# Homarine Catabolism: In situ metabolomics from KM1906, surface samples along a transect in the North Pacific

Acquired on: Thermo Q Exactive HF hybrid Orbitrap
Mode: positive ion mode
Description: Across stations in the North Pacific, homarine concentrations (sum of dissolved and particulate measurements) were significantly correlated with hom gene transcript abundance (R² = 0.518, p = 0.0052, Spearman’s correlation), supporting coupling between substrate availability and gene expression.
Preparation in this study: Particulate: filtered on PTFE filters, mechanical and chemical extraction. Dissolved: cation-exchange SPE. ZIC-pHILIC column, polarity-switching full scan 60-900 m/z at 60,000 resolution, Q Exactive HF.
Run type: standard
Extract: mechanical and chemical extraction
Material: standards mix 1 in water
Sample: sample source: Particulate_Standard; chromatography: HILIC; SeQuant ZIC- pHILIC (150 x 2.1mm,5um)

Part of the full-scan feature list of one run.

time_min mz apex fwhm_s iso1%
21.74 124.087 1.8e5 7 -
21.74 278.903 1.7e5 232 -
21.74 236.072 1.6e5 65 -
21.74 143.040 1.3e5 149 -
21.74 95.061 1.1e5 9 -
21.76 74.061 1.2e5 49 -
21.80 88.076 2.9e5 23 -
21.82 123.041 1.2e5 159 -
21.83 400.888 3.3e5 254 -
21.83 86.061 1.7e5 12 -
21.86 128.954 1.1e6 246 1
21.86 274.932 1.4e5 147 -
21.86 318.939 1.2e5 195 21
21.88 232.120 2.1e5 242 -
21.88 245.096 1.3e5 342 15
21.90 228.069 4.3e5 498 -
21.94 61.040 6.9e5 371 -
